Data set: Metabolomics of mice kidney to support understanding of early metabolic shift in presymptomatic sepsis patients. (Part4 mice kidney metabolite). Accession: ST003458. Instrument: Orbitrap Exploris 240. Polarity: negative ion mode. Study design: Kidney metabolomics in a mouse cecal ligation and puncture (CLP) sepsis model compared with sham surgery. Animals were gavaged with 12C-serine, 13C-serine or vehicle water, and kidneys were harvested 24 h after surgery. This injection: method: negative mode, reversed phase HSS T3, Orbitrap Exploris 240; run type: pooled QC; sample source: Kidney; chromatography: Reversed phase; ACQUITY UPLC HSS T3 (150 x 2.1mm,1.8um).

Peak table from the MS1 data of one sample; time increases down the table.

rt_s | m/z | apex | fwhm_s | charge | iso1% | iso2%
79 | 220.083 | 1.8e5 | 5 | - | - | -
79 | 217.048 | 1.7e5 | 2 | - | - | -
79 | 159.869 | 1.3e5 | 3 | - | - | -
79 | 115.004 | 1.2e5 | 3 | - | - | -
79 | 99.009 | 1.0e5 | 3 | - | - | -
79 | 102.934 | 7.2e4 | 23 | - | - | -
79 | 135.902 | 6.5e4 | 2 | - | - | -
80 | 224.804 | 3.7e5 | 3 | - | - | -
80 | 136.863 | 3.0e5 | 8 | - | - | -
80 | 226.801 | 2.7e5 | 4 | - | - | -
80 | 425.107 | 2.3e5 | 2 | - | - | -
80 | 367.102 | 1.1e5 | 5 | - | - | -
80 | 527.139 | 8.2e4 | 5 | - | - | -
80 | 129.019 | 7.3e4 | 5 | - | - | -
80 | 242.080 | 4.3e5 | 3 | - | - | -
80 | 182.059 | 4.0e5 | 3 | - | - | -
80 | 143.952 | 3.5e5 | 4 | - | - | -
80 | 423.963 | 3.4e5 | 3 | 1 | 40 | -
80 | 175.942 | 2.7e5 | 3 | - | - | -
80 | 186.934 | 2.7e5 | 4 | - | - | -
80 | 216.099 | 2.4e5 | 3 | - | - | -
80 | 335.076 | 2.4e5 | 5 | - | - | -
80 | 175.072 | 2.2e5 | 5 | - | - | -
80 | 233.930 | 2.1e5 | 5 | - | - | -
80 | 267.945 | 2.0e5 | 3 | - | - | -
80 | 189.940 | 2.0e5 | 3 | - | - | -
80 | 474.151 | 1.9e5 | 3 | - | - | -
80 | 141.936 | 1.8e5 | 4 | - | - | -
80 | 260.089 | 1.6e5 | 6 | - | - | -
80 | 282.999 | 1.4e5 | 3 | - | - | -
80 | 303.921 | 1.2e5 | 3 | - | - | -
80 | 201.071 | 1.2e5 | 4 | - | - | -
80 | 203.087 | 1.1e5 | 5 | - | - | -
80 | 266.088 | 1.1e5 | 5 | - | - | -
80 | 560.140 | 1.0e5 | 3 | - | - | -
80 | 253.009 | 7.9e4 | 4 | - | - | -
80 | 158.931 | 7.8e4 | 4 | - | - | -
80 | 414.968 | 6.2e4 | 3 | - | - | -
81 | 229.937 | 4.1e5 | 4 | - | - | -
81 | 185.947 | 3.6e5 | 4 | - | - | -
81 | 609.992 | 2.7e5 | 3 | - | - | -
81 | 492.113 | 2.2e5 | 3 | - | - | -
81 | 393.033 | 2.2e5 | 3 | - | - | -
81 | 283.939 | 2.2e5 | 5 | - | - | -
81 | 282.921 | 2.1e5 | 3 | - | - | -
81 | 361.011 | 1.8e5 | 3 | - | - | -
81 | 142.944 | 1.7e5 | 4 | - | - | -
81 | 325.950 | 1.7e5 | 3 | - | - | -
81 | 419.968 | 1.3e5 | 3 | - | - | -
81 | 284.918 | 1.3e5 | 3 | - | - | -
81 | 277.950 | 8.9e4 | 3 | - | - | -
81 | 600.999 | 7.7e4 | 3 | - | - | -
81 | 379.065 | 7.7e4 | 3 | - | - | -
81 | 196.941 | 7.4e4 | 8 | - | - | -
81 | 203.074 | 6.9e4 | 3 | - | - | -
82 | 191.020 | 3.4e5 | 4 | - | - | -
82 | 459.940 | 2.8e5 | 3 | 1 | 45 | 32
82 | 347.860 | 2.7e5 | 5 | - | - | -
82 | 503.176 | 2.4e5 | 3 | - | - | -
82 | 152.002 | 1.7e5 | 3 | - | - | -
82 | 377.049 | 1.6e5 | 4 | - | - | -
82 | 446.155 | 1.5e5 | 3 | - | - | -
82 | 395.009 | 6.1e4 | 3 | - | - | -
82 | 152.986 | 3.6e5 | 3 | - | - | -
82 | 274.919 | 2.1e5 | 5 | - | - | -
82 | 257.063 | 2.1e5 | 6 | - | - | -
82 | 283.078 | 1.6e5 | 3 | - | - | -
82 | 343.066 | 1.5e5 | 2 | - | - | -
82 | 313.881 | 8.7e4 | 5 | - | - | -
82 | 274.152 | 8.1e4 | 5 | - | - | -
82 | 254.986 | 6.4e4 | 5 | - | - | -
83 | 289.116 | 4.7e5 | 3 | - | - | -
83 | 300.040 | 3.5e5 | 3 | - | - | -
83 | 310.895 | 8.4e4 | 5 | - | - | -
83 | 272.054 | 8.1e4 | 3 | - | - | -
83 | 271.105 | 7.4e4 | 2 | - | - | -
83 | 114.031 | 6.8e4 | 3 | - | - | -
83 | 355.184 | 6.6e4 | 2 | - | - | -
83 | 182.013 | 5.7e4 | 2 | - | - | -
84 | 152.120 | 3.6e5 | 3 | - | - | -
84 | 145.062 | 2.8e5 | 3 | - | - | -
84 | 105.019 | 2.4e5 | 3 | - | - | -
84 | 273.121 | 1.5e5 | 3 | - | - | -
84 | 146.082 | 4.0e5 | 3 | - | - | -
84 | 246.110 | 2.1e5 | 3 | - | - | -
84 | 313.953 | 1.3e5 | 3 | - | - | -
84 | 315.950 | 6.8e4 | 3 | - | - | -
85 | 261.073 | 4.0e5 | 3 | 1 | 8 | -
85 | 263.002 | 3.8e5 | 3 | 1 | 6 | -
85 | 184.986 | 3.0e5 | 3 | - | - | -
85 | 166.975 | 1.2e5 | 3 | - | - | -
85 | 186.983 | 1.0e5 | 3 | - | - | -
85 | 130.999 | 7.3e4 | 3 | - | - | -
85 | 244.992 | 5.8e4 | 3 | - | - | -
86 | 339.838 | 8.0e4 | 5 | 1 | 18 | 39
86 | 183.848 | 7.3e4 | 5 | - | - | -
86 | 172.830 | 6.9e4 | 3 | - | - | -
86 | 126.881 | 5.9e4 | 5 | - | - | -
86 | 259.023 | 5.8e4 | 8 | - | - | -
86 | 135.902 | 4.4e5 | 3 | - | - | -
